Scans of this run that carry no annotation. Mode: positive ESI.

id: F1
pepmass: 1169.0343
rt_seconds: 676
mz_values: [573.490, 575.501, 577.510, 585.475, 587.497, 589.525, 591.515, 599.499, 601.515, 601.545, 603.528, 603.551, 605.541, 613.518, 615.534, 617.544, 783.651, 851.742, 867.748, 867.778, 869.751, 871.718, 871.785, 877.728, 881.725, 881.754, 886.796, 895.773, 897.752, 897.776, 912.815, 965.855, 1152.012, 1169.032]
intensity_values: [1, 3, 2, 1, 6, 2, 1, 3, 5, 1, 2, 1, 1, 8, 6, 1, 1, 2, 1, 1, 22, 1, 4, 1, 1, 1, 2, 35, 1, 1, 1, 1, 1, 100]

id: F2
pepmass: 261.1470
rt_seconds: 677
mz_values: [82.998, 88.114, 98.976, 99.984, 140.001, 141.007, 158.997, 159.039, 160.043, 178.095, 200.060, 201.030, 201.058, 242.972, 244.121]
intensity_values: [5, 11, 96, 32, 33, 33, 100, 25, 15, 16, 22, 45, 28, 36, 12]

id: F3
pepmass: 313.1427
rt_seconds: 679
mz_values: [65.042, 91.056, 149.023, 184.105, 187.033, 205.086, 259.940, 269.032, 313.141]
intensity_values: [5, 80, 100, 6, 2, 15, 10, 17, 24]

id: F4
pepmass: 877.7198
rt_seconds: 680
mz_values: [575.497, 576.503, 577.514, 578.519, 579.530, 580.537, 597.486, 603.530, 603.573, 604.536, 606.540, 860.775, 877.718]
intensity_values: [5, 10, 55, 100, 5, 7, 2, 33, 2, 71, 3, 7, 9]

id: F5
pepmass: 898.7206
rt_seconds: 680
mz_values: [184.074, 263.234, 339.283, 599.502, 601.517, 603.530, 863.749, 881.754]
intensity_values: [11, 2, 2, 66, 100, 5, 4, 32]

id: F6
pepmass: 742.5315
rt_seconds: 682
mz_values: [245.226, 269.222, 287.237, 341.304, 421.263, 601.520, 627.533, 707.509, 725.506, 742.533]
intensity_values: [3, 5, 7, 13, 4, 13, 100, 2, 21, 52]

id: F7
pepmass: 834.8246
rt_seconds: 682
mz_values: [184.075, 491.477, 505.504, 519.509, 533.529, 535.542, 537.490, 547.542, 561.496, 561.560, 563.504, 563.573, 575.501, 575.564, 575.583, 577.518, 577.586, 589.589, 591.610, 651.580, 661.602, 719.690, 747.487, 774.511, 775.573, 776.551, 817.798, 834.823]
intensity_values: [2, 1, 1, 4, 4, 54, 2, 2, 3, 57, 2, 26, 2, 3, 2, 2, 2, 1, 1, 2, 2, 2, 2, 1, 2, 1, 2, 100]

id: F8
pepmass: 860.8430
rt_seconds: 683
mz_values: [184.074, 265.253, 517.494, 533.531, 559.546, 561.488, 561.558, 563.501, 563.575, 575.499, 575.572, 587.498, 587.575, 589.515, 589.588, 601.518, 603.604, 675.621, 687.622, 843.788, 843.819, 860.836]
intensity_values: [4, 1, 2, 5, 3, 2, 39, 3, 29, 3, 3, 1, 15, 1, 23, 3, 1, 9, 1, 2, 2, 100]

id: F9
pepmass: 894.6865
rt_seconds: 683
mz_values: [146.982, 184.072, 579.517, 592.571, 593.583, 594.589, 595.592, 607.560, 619.611, 620.603, 621.605, 689.640, 711.622, 835.614, 877.830, 877.863, 891.824, 894.689]
intensity_values: [1, 1, 1, 1, 3, 3, 3, 1, 1, 4, 4, 2, 6, 11, 1, 1, 1, 100]

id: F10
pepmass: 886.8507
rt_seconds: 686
mz_values: [184.072, 587.505, 587.573, 589.521, 589.588, 599.499, 601.518, 701.640, 869.841, 886.860]
intensity_values: [93, 13, 29, 14, 49, 5, 9, 6, 6, 100]

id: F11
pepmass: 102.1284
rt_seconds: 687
mz_values: [53.006, 57.073, 58.068, 60.047, 60.084, 72.083, 74.098, 102.129]
intensity_values: [1, 1, 11, 21, 41, 2, 7, 100]

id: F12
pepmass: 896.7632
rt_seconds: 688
mz_values: [184.074, 207.999, 597.485, 599.497, 601.508, 689.629, 711.617, 713.623, 809.602, 811.578, 823.805, 836.620, 837.624, 879.728, 879.816, 879.835, 893.810]
intensity_values: [19, 16, 12, 100, 17, 20, 25, 21, 17, 8, 6, 9, 54, 35, 6, 6, 8]

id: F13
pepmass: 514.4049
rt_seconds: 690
mz_values: [88.114, 102.126, 116.141, 133.086, 412.213, 413.198, 413.261, 413.278, 497.444, 514.406]
intensity_values: [64, 2, 4, 6, 6, 4, 28, 4, 8, 100]

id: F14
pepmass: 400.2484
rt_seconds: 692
mz_values: [74.101, 88.114, 271.151, 276.959, 321.204, 339.972, 381.915, 382.313, 383.279, 400.250]
intensity_values: [2, 100, 19, 3, 12, 3, 4, 2, 20, 44]

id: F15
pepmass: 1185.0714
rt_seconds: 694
mz_values: [575.503, 577.508, 577.531, 601.514, 603.534, 605.552, 629.539, 631.562, 857.781, 867.777, 883.771, 885.790, 887.806, 911.803, 913.796, 1168.033, 1168.064, 1185.071]
intensity_values: [2, 1, 1, 10, 18, 8, 1, 2, 1, 1, 12, 22, 4, 4, 1, 2, 2, 100]

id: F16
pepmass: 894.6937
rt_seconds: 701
mz_values: [146.982, 207.997, 565.553, 593.583, 621.615, 689.643, 709.606, 711.623, 835.615, 877.842, 894.688]
intensity_values: [1, 1, 1, 2, 6, 2, 1, 7, 11, 1, 100]

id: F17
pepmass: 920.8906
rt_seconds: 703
mz_values: [88.113, 535.505, 563.525, 563.545, 575.507, 577.520, 591.580, 593.593, 605.549, 619.600, 620.571, 621.561, 621.615, 635.581, 647.629, 649.635, 661.596, 675.666, 735.606, 737.628, 776.592, 789.621, 835.665, 838.617, 861.633, 903.848, 903.879, 920.878]
intensity_values: [4, 2, 3, 3, 3, 9, 10, 8, 10, 25, 2, 2, 85, 2, 66, 3, 2, 2, 2, 2, 5, 2, 15, 3, 6, 5, 7, 100]

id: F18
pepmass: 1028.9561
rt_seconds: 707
mz_values: [263.234, 573.485, 575.486, 601.516, 603.545, 615.529, 629.555, 701.652, 729.672, 731.685, 743.671, 755.680, 757.683, 757.714, 907.782, 993.906, 1011.899, 1011.934, 1025.655, 1028.952]
intensity_values: [1, 3, 1, 15, 1, 1, 1, 1, 18, 19, 1, 1, 1, 1, 1, 1, 1, 3, 1, 100]

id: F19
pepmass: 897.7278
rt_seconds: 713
mz_values: [184.072, 207.998, 598.490, 599.500, 600.505, 602.520, 690.652, 712.630, 810.601, 838.626, 880.745, 897.722]
intensity_values: [1, 1, 1, 2, 4, 1, 1, 1, 1, 1, 3, 100]

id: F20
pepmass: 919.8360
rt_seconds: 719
mz_values: [59.063, 88.113, 184.073, 619.582, 620.573, 736.634, 778.599, 788.619, 832.580, 832.614, 834.581, 834.623, 834.670, 837.676, 856.505, 860.619, 909.923, 909.947, 919.836]
intensity_values: [3, 4, 5, 4, 7, 3, 4, 9, 20, 3, 3, 4, 18, 32, 6, 6, 3, 4, 100]

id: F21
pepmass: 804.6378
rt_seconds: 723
mz_values: [413.265, 414.269, 689.641, 787.616, 804.643]
intensity_values: [24, 24, 100, 3, 33]

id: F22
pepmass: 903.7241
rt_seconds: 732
mz_values: [601.516, 602.521, 603.530, 604.536, 605.546, 606.551, 623.500, 845.680, 886.790]
intensity_values: [6, 11, 56, 100, 6, 10, 2, 4, 6]

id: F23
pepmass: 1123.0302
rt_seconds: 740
mz_values: [599.502, 601.518, 823.751, 825.764, 827.783, 1087.991, 1106.006, 1123.034]
intensity_values: [12, 1, 3, 26, 2, 1, 10, 100]

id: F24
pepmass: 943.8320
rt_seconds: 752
mz_values: [59.063, 88.114, 184.071, 505.348, 646.569, 675.606, 687.656, 812.603, 818.512, 824.544, 835.690, 842.640, 842.668, 843.722, 844.691, 853.576, 856.633, 858.550, 866.655, 867.648, 877.711, 880.580, 882.669, 883.498, 883.523, 883.584, 883.632, 883.756, 913.970, 926.610, 943.838]
intensity_values: [3, 2, 2, 1, 1, 1, 1, 1, 1, 1, 1, 1, 2, 1, 1, 1, 1, 1, 1, 1, 1, 1, 1, 2, 1, 2, 1, 1, 1, 1, 100]

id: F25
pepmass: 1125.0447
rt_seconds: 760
mz_values: [573.487, 601.517, 825.763, 827.781, 853.799, 1108.024, 1125.049]
intensity_values: [1, 17, 23, 19, 1, 5, 100]

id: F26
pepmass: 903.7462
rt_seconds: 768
mz_values: [601.519, 602.521, 603.532, 604.535, 605.547, 606.551, 816.647, 845.679, 886.789]
intensity_values: [6, 11, 49, 100, 6, 9, 2, 4, 7]

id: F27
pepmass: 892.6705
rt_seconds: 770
mz_values: [146.980, 184.073, 323.096, 575.390, 577.508, 589.552, 591.531, 592.535, 593.544, 619.552, 685.615, 687.626, 707.598, 709.611, 751.519, 761.584, 805.550, 807.635, 810.594, 827.656, 832.526, 833.599, 834.677, 845.640, 856.496, 857.706, 875.724, 892.674]
intensity_values: [1, 1, 1, 1, 1, 1, 1, 1, 2, 1, 1, 1, 3, 6, 1, 1, 1, 1, 8, 3, 1, 9, 2, 1, 1, 2, 1, 100]

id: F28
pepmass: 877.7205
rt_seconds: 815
mz_values: [575.504, 576.506, 577.518, 578.521, 579.535, 580.533, 603.535, 604.537, 606.555, 692.659, 860.771, 874.996, 877.714]
intensity_values: [4, 9, 50, 94, 4, 6, 28, 63, 3, 3, 5, 3, 100]

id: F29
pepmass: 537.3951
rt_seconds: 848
mz_values: [146.154, 147.065, 281.051, 282.051, 327.972, 416.037, 459.196, 477.060, 477.215, 504.109, 520.134, 537.391]
intensity_values: [1, 1, 3, 4, 1, 1, 1, 1, 3, 3, 2, 100]

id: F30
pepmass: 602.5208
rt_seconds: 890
mz_values: [88.112, 133.084, 212.117, 413.268, 414.268, 416.258, 417.251, 441.371, 525.214, 537.241, 537.265, 542.922, 602.514]
intensity_values: [27, 1, 7, 1, 1, 2, 2, 1, 3, 1, 1, 1, 100]

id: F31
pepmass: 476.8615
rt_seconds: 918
mz_values: [86.096, 88.113, 417.046]
intensity_values: [100, 25, 55]

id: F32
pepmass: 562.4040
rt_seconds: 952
mz_values: [88.114, 102.129, 172.168, 442.165, 458.110, 477.181, 479.292, 482.382, 482.402, 499.174, 502.100, 502.152, 504.213, 527.316, 544.128, 544.207, 545.367, 562.400]
intensity_values: [15, 2, 1, 2, 1, 3, 1, 2, 4, 4, 1, 3, 2, 2, 1, 2, 2, 100]

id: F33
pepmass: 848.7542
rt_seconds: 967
mz_values: [549.485, 551.501, 575.501, 577.518, 603.530, 663.619, 761.586, 788.482, 831.734, 848.761]
intensity_values: [15, 14, 49, 16, 3, 5, 5, 1, 2, 100]

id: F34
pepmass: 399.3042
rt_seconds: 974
mz_values: [59.061, 88.114, 98.980, 102.130, 180.982, 187.113, 199.071, 234.897, 234.934, 250.981, 256.964, 273.168, 278.974, 279.005, 279.046, 279.058, 279.081, 294.945, 295.048, 298.170, 299.160, 338.968, 339.008, 339.042, 339.084, 339.157, 339.181, 357.185, 381.229, 381.312]
intensity_values: [4, 10, 2, 5, 3, 2, 6, 4, 3, 2, 33, 4, 2, 3, 3, 4, 4, 7, 3, 3, 9, 100, 4, 2, 2, 6, 5, 2, 2, 7]

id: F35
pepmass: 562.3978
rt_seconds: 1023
mz_values: [71.085, 84.086, 88.112, 102.129, 169.193, 172.096, 283.172, 295.090, 302.109, 388.899, 413.248, 413.265, 413.286, 414.283, 458.051, 461.210, 465.383, 475.397, 477.244, 479.270, 482.402, 502.073, 502.191, 502.256, 504.197, 504.308, 527.887, 527.906, 544.156, 545.152, 545.312, 562.396]
intensity_values: [1, 1, 20, 3, 1, 1, 1, 2, 2, 1, 3, 2, 2, 2, 2, 1, 2, 2, 5, 2, 3, 2, 4, 5, 3, 1, 1, 1, 2, 2, 1, 100]

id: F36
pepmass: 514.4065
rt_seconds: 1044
mz_values: [88.113, 102.130, 394.170, 413.263, 454.178, 479.288, 514.411]
intensity_values: [53, 6, 1, 57, 3, 4, 100]

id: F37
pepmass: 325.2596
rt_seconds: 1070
mz_values: [59.064, 84.084, 88.113, 89.119, 127.091, 139.015, 181.059, 182.120, 196.144, 204.957, 220.874, 220.970, 221.011, 223.105, 224.106, 224.137, 224.171, 238.092, 238.155, 238.894, 242.187, 251.161, 264.868, 264.954, 264.979, 265.040, 265.154, 283.128, 283.178, 288.930, 306.896, 307.112, 307.194, 308.195, 308.265, 325.258]
intensity_values: [5, 11, 100, 5, 20, 7, 8, 7, 17, 7, 6, 13, 7, 20, 14, 7, 11, 4, 35, 4, 26, 5, 7, 5, 9, 6, 5, 17, 10, 12, 8, 5, 5, 10, 5, 91]

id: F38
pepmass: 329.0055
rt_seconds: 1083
mz_values: [59.063, 80.975, 88.112, 98.985, 102.135, 174.990, 175.007, 176.991, 242.172, 250.995, 251.008, 252.996, 262.987, 329.006]
intensity_values: [4, 4, 6, 100, 8, 45, 10, 27, 7, 13, 21, 68, 26, 100]

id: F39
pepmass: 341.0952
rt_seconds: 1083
mz_values: [88.115, 100.110, 132.925, 151.071, 152.058, 152.068, 158.904, 158.995, 202.983, 211.102, 214.953, 219.014, 220.949, 229.047, 281.048, 296.867, 296.947, 322.905, 323.220, 341.097]
intensity_values: [7, 2, 1, 4, 4, 1, 11, 3, 1, 1, 7, 4, 1, 9, 3, 3, 7, 6, 3, 100]

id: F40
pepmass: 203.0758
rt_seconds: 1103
mz_values: [61.932, 71.953, 82.999, 83.043, 100.969, 100.979, 101.010, 101.953, 102.099, 102.128, 111.006, 125.022, 143.018, 143.054, 151.073, 161.067, 161.970, 185.079, 186.110]
intensity_values: [2, 2, 100, 3, 2, 3, 72, 7, 2, 2, 6, 8, 23, 89, 3, 12, 3, 3, 3]

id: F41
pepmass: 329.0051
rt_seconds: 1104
mz_values: [80.974, 88.115, 98.985, 101.118, 102.127, 165.039, 174.990, 176.984, 176.999, 242.149, 250.997, 252.994, 269.078, 270.146, 294.186, 310.884, 312.175, 329.003]
intensity_values: [4, 3, 57, 3, 4, 2, 19, 8, 6, 2, 23, 28, 6, 10, 5, 4, 5, 100]

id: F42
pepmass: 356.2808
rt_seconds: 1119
mz_values: [88.113, 102.129, 121.065, 133.086, 165.091, 227.126, 235.902, 253.147, 255.140, 256.964, 283.168, 339.253, 356.281]
intensity_values: [31, 8, 24, 5, 24, 100, 11, 9, 8, 32, 9, 32, 100]

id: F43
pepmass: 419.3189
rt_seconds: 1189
mz_values: [57.074, 59.063, 71.084, 85.104, 88.115, 89.118, 127.149, 149.024, 216.954, 254.937, 256.970, 256.999, 275.161, 298.935, 298.948, 298.968, 298.987, 336.191, 340.966, 358.963, 358.989, 359.004, 419.317]
intensity_values: [4, 4, 3, 3, 8, 3, 7, 50, 5, 6, 6, 21, 12, 6, 15, 10, 8, 11, 4, 24, 8, 2, 100]

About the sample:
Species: Mus musculus
Genotype: db/db
Enos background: +/+
Health: diabetic
Material: sciatic nerve
Study: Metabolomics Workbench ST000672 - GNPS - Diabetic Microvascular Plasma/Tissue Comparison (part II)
